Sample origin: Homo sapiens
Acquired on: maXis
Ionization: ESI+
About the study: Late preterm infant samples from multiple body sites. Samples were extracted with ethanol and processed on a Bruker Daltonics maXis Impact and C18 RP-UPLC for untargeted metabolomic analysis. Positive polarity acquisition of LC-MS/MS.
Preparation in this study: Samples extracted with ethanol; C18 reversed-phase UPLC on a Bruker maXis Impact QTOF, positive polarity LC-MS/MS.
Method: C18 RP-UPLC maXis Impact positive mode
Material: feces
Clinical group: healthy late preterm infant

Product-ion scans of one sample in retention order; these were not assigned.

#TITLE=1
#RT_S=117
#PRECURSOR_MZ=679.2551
Peak m/z  norm. int.
337.1074  53
338.1095  13
339.1140  2
365.1378  100
366.1410  26
367.1400  3
513.1490  2

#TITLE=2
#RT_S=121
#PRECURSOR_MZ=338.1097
Peak m/z  norm. int.
105.0343  8
131.0017  40
149.0132  100
151.0085  49
167.0230  34
169.0197  63
187.0332  8
191.0261  11
263.0056  33
338.1107  72

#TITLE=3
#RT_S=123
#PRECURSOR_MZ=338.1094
Peak m/z  norm. int.
105.0330  33
131.0015  79
149.0127  100
151.0088  85
167.0236  48
169.0167  86
191.0246  22
244.9955  17
263.0058  33
338.1104  98

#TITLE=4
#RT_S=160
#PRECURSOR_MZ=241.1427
Peak m/z  norm. int.
95.0498  6
97.0640  6
105.0330  20
111.0333  7
126.0549  100
127.0599  7
149.0117  7
167.0252  6
172.1380  7
241.1434  43

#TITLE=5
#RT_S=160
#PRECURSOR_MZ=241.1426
Peak m/z  norm. int.
105.0356  15
111.0329  6
126.0556  100
127.0572  12
133.1018  9
149.0112  9
149.0982  6
163.0797  8
177.0925  6
241.1429  67

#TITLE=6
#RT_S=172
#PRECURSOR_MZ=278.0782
Peak m/z  norm. int.
85.0110  10
108.0451  17
112.0223  10
114.0671  100
124.0210  12
124.0886  18
125.0047  53
126.0139  26
149.0105  14
204.0447  14

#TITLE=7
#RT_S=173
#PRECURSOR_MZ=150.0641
Peak m/z  norm. int.
77.0395  29
78.0424  3
95.0499  31
105.0358  100
106.0386  8

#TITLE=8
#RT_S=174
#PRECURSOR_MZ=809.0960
Peak m/z  norm. int.
126.0129  26
156.0238  35
167.0283  96
201.0448  20
210.0189  21
241.0403  47
285.0127  32
324.0605  77
368.0499  26
414.0573  100

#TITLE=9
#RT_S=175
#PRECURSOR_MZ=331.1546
Peak m/z  norm. int.
105.0341  25
149.0607  100
150.0635  8
160.0577  5
161.0655  3
207.0535  6
234.0959  4
251.0831  5
256.1107  4
331.1549  12

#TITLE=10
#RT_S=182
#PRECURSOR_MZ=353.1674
Peak m/z  norm. int.
160.0575  40
161.0653  25
207.0547  36
233.0714  17
246.9796  22
251.0827  43
256.1066  21
277.0960  22
278.1225  29
353.1675  100

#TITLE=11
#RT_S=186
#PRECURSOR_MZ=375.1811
Peak m/z  norm. int.
149.0607  20
160.0582  30
161.0656  17
182.0707  17
207.0550  24
233.0704  14
251.0816  19
277.0978  14
300.1363  12
375.1807  100

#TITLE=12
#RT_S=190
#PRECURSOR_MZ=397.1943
Peak m/z  norm. int.
126.0123  12
160.0583  20
161.0670  11
175.0638  11
182.0715  17
207.0547  13
227.0074  11
251.0836  15
277.0971  12
397.1941  100

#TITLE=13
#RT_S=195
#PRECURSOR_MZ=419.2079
Peak m/z  norm. int.
160.0589  8
182.0718  11
207.0560  11
233.0745  7
235.1777  23
244.1823  49
251.0806  14
265.2053  100
265.7081  31
419.2070  65

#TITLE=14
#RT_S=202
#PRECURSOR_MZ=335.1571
Peak m/z  norm. int.
149.0609  44
150.0636  29
161.0662  41
163.0297  21
183.0792  21
207.0561  28
251.0823  29
277.0987  26
313.1439  37
335.1563  100

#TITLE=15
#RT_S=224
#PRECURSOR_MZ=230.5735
Peak m/z  norm. int.
77.0403  8
95.0503  13
105.0348  100
106.0377  9
149.0609  49
150.0635  7
160.9922  14
179.0036  30
197.0137  53
215.0241  82

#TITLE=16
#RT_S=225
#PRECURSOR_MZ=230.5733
Peak m/z  norm. int.
77.0404  8
95.0497  12
105.0345  100
106.0403  6
149.0609  51
150.0646  7
160.9911  8
179.0040  19
197.0127  31
215.0246  47

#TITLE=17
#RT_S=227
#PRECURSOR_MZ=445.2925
Peak m/z  norm. int.
87.0444  3
89.0609  16
133.0873  16
144.0774  3
177.1142  8
233.0798  100
234.0832  14
251.0826  5
277.0976  3
425.2261  4

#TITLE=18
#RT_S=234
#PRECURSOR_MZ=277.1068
Peak m/z  norm. int.
107.0499  4
119.0752  6
120.0815  7
121.0656  5
130.0653  3
211.0774  8
225.0944  2
232.1712  11
237.0921  4
277.1064  100

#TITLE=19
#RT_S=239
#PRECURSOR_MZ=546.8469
Peak m/z  norm. int.
89.0610  30
102.0692  8
133.0869  34
144.0780  4
155.1010  5
177.1133  17
233.0791  12
337.1074  100
338.1106  19
545.2966  4

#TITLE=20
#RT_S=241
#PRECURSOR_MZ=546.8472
Peak m/z  norm. int.
89.0604  7
102.0681  2
133.0874  9
163.0417  2
177.1155  5
233.0798  18
234.0833  2
337.1074  100
338.1109  19
339.1098  3

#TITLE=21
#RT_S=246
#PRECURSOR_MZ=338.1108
Peak m/z  norm. int.
105.0361  26
119.0866  16
125.0986  19
137.0597  18
137.0967  16
145.1010  33
149.0128  29
336.1871  23
336.2269  22
338.1113  100

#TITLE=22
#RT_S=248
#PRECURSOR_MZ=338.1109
Peak m/z  norm. int.
105.0340  27
107.0513  31
107.0866  37
125.0609  29
145.1035  25
149.0128  39
151.0785  27
167.0728  33
336.1869  50
338.1135  100

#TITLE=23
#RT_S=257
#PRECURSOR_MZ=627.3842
Peak m/z  norm. int.
253.1990  19
255.2148  65
271.2095  42
351.3098  32
369.3214  43
397.3172  50
398.3202  14
415.3277  100
416.3307  27
624.0435  14

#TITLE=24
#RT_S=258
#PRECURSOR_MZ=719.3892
Peak m/z  norm. int.
126.0570  32
127.0615  4
138.0564  8
168.0689  7
186.0788  8
204.0894  100
205.0908  10
299.1446  10
405.1962  4
462.2723  4

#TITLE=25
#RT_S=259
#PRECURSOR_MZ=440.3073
Peak m/z  norm. int.
233.0813  68
299.2059  25
301.2213  25
349.2242  30
351.2369  31
367.2336  49
369.2483  46
385.2444  24
387.2588  100
388.2630  26

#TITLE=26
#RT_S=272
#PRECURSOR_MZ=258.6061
Peak m/z  norm. int.
95.0499  5
105.0349  100
106.0384  10
160.9931  7
163.0773  33
164.0806  5
179.0042  15
197.0141  27
215.0250  46
216.0284  4

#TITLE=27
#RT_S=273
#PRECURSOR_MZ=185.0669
Peak m/z  norm. int.
77.0405  31
95.0493  37
105.0353  100
106.0378  14
112.9922  11
115.0087  12
131.0037  14
133.0197  29
149.0139  20
151.0297  24

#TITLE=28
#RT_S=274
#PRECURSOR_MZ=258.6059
Peak m/z  norm. int.
77.0405  4
95.0499  3
105.0348  100
106.0385  10
160.9931  5
163.0771  36
164.0817  6
179.0036  11
197.0146  21
215.0247  36

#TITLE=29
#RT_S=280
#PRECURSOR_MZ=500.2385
Peak m/z  norm. int.
259.0963  10
260.0991  2
261.1120  100
262.1153  16
263.1184  2

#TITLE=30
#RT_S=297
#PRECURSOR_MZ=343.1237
Peak m/z  norm. int.
105.0340  100
106.0380  9
119.0853  8
156.0815  71
157.0900  22
163.0756  100
204.0431  10
277.1433  9
293.2167  9
343.1274  27

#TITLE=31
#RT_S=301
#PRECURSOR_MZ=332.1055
Peak m/z  norm. int.
95.0502  1
105.0337  24
106.0362  2
139.1111  2
140.0140  17
149.0596  100
150.0640  9
157.1228  1
177.0285  13
332.1053  2

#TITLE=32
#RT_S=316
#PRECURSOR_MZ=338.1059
Peak m/z  norm. int.
105.0331  55
121.0249  33
133.0994  34
149.0132  33
149.0587  49
197.0118  44
215.0240  52
335.2182  53
336.2202  100
338.1068  81

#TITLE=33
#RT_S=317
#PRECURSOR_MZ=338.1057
Peak m/z  norm. int.
105.0342  33
131.0016  30
149.0117  32
167.0212  27
197.0111  23
215.0214  35
335.2180  42
336.1868  30
336.2221  49
338.1057  100

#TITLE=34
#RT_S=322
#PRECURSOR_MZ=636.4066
Peak m/z  norm. int.
126.0538  51
138.0539  34
144.0639  11
168.0636  20
186.0749  20
204.0850  100
205.0890  6
321.1996  10
337.1047  7
397.3079  9

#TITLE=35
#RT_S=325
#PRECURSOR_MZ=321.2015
Peak m/z  norm. int.
105.0347  5
131.0021  13
133.0999  6
149.0111  14
167.0204  12
205.0352  5
219.0505  16
237.0618  12
319.1866  12
321.2002  100

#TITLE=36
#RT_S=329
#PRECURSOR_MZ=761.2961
Peak m/z  norm. int.
241.1313  6
242.1344  2
299.1360  17
300.1392  3
301.1491  1
457.1569  7
458.1599  2
475.1666  100
476.1698  26
477.1711  4

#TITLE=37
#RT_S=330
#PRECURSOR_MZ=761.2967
Peak m/z  norm. int.
241.1296  6
299.1351  19
300.1384  3
413.3008  3
457.1559  6
458.1607  2
475.1660  100
476.1691  25
477.1708  5
758.3116  2

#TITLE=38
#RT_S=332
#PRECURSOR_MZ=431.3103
Peak m/z  norm. int.
133.0634  100
134.0677  13
145.0989  7
159.1150  8
161.1308  5
213.1621  6
254.1975  5
255.2061  6
413.3003  26
414.3063  7

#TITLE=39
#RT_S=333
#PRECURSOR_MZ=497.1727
Peak m/z  norm. int.
153.0884  3
159.1128  3
233.0751  19
234.0758  3
261.1072  36
262.1086  5
381.0890  15
494.2623  3
495.1964  4
497.1719  100

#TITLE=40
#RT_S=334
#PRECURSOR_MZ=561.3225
Peak m/z  norm. int.
125.0937  40
157.0852  41
171.1340  29
189.1115  67
227.1243  81
261.1058  37
307.0884  100
319.2236  43
373.2180  35
559.3174  83

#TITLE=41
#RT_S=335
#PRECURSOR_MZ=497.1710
Peak m/z  norm. int.
129.0507  4
133.0989  3
233.0759  5
253.1904  4
261.1064  24
277.0649  10
299.1350  10
351.1581  3
381.0877  4
497.1726  100

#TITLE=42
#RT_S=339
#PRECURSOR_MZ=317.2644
Peak m/z  norm. int.
83.0849  7
95.0844  11
105.0324  37
119.0835  6
133.0994  11
135.1152  7
147.1140  9
149.0574  100
150.0611  12
161.1298  8

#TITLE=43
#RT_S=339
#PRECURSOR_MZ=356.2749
Peak m/z  norm. int.
85.0278  100
105.0323  24
121.0268  13
144.0997  19
147.0414  11
149.0570  20
163.0721  12
191.0681  13
297.2013  19
356.2748  58

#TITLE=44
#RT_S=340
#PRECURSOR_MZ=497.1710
Peak m/z  norm. int.
149.0582  1
157.0816  2
233.0748  25
234.0786  4
261.1051  4
305.0951  2
381.0892  25
382.0919  6
383.0952  1
497.1714  100

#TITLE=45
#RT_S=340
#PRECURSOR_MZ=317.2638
Peak m/z  norm. int.
81.0689  4
95.0847  4
105.0321  35
106.0350  3
109.0996  3
119.0826  3
121.0986  2
149.0576  100
150.0604  12
161.1297  2

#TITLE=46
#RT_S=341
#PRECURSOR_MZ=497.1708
Peak m/z  norm. int.
129.0502  2
157.0816  1
233.0748  34
234.0785  3
261.1049  3
277.0634  6
305.0944  1
381.0882  31
382.0913  8
497.1711  100

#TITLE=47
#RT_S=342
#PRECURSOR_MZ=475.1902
Peak m/z  norm. int.
105.0319  18
149.0219  6
149.0572  100
150.0613  9
163.0727  19
193.0831  4
257.0936  5
355.1600  8
361.1202  6
415.1815  7

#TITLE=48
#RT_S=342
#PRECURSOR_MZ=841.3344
Peak m/z  norm. int.
279.1699  5
339.1895  6
601.2552  4
661.2759  6
721.2935  13
722.2968  5
781.3154  32
782.3197  14
783.3234  4
841.3361  100

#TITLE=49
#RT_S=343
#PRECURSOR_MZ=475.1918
Peak m/z  norm. int.
105.0314  61
149.0220  35
149.0573  96
161.0325  16
163.0721  100
164.0757  21
257.0949  17
355.1624  43
361.1170  21
415.1782  29

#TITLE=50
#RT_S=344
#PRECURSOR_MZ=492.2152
Peak m/z  norm. int.
105.0321  36
129.0505  17
149.0199  43
149.0576  61
163.0730  100
164.0764  14
233.0735  18
277.0636  40
375.1367  18
381.0901  15

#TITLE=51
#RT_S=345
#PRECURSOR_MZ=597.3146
Peak m/z  norm. int.
125.0920  4
183.0970  4
211.0897  7
227.1238  6
337.0974  4
409.2145  23
410.2150  5
437.2027  8
595.3381  26
597.3152  100

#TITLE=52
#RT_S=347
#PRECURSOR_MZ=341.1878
Peak m/z  norm. int.
105.0322  91
107.0836  4
119.0868  4
149.0106  5
163.0718  100
164.0765  9
197.0099  5
269.1308  6
339.1021  7
341.1866  34

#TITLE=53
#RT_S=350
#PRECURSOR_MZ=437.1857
Peak m/z  norm. int.
105.0319  3
120.0869  3
135.0753  3
149.0094  3
149.0559  5
163.0753  3
303.1107  3
369.1828  3
435.2643  16
437.1848  100

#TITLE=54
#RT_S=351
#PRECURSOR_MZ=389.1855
Peak m/z  norm. int.
105.0323  6
125.0940  6
137.0588  6
149.0219  7
149.0567  7
163.0706  6
197.0100  9
233.0729  34
387.2489  6
389.1874  100

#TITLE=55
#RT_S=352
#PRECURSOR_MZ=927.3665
Peak m/z  norm. int.
365.2045  3
366.2068  2
425.2246  3
747.3085  3
807.3267  6
808.3290  4
867.3483  21
868.3526  10
869.3549  3
927.3676  100

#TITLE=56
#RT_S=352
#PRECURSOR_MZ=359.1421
Peak m/z  norm. int.
105.0315  64
106.0357  3
107.0461  3
121.0260  100
122.0297  6
149.0567  3
163.0732  66
164.0748  6
179.0664  62
180.0690  7

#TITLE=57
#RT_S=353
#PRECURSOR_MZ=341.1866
Peak m/z  norm. int.
95.0850  4
105.0316  100
106.0353  7
107.0818  4
153.0886  4
163.0720  83
215.0138  7
269.1308  7
285.1221  5
341.1875  54

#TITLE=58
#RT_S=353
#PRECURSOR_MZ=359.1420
Peak m/z  norm. int.
105.0318  57
121.0261  100
122.0292  8
135.1134  5
147.1145  6
163.0722  75
164.0736  5
179.0665  54
180.0692  7
357.2729  5

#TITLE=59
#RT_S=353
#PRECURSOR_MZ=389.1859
Peak m/z  norm. int.
93.0687  7
95.0826  6
137.0565  6
149.0564  6
155.0662  13
163.0734  7
173.0768  17
215.0879  11
387.2611  9
389.1855  100

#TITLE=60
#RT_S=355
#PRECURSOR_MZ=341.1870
Peak m/z  norm. int.
95.0476  4
105.0315  52
106.0353  4
149.0555  5
163.0719  61
164.0763  5
269.1314  9
285.1245  17
339.1044  3
341.1874  100
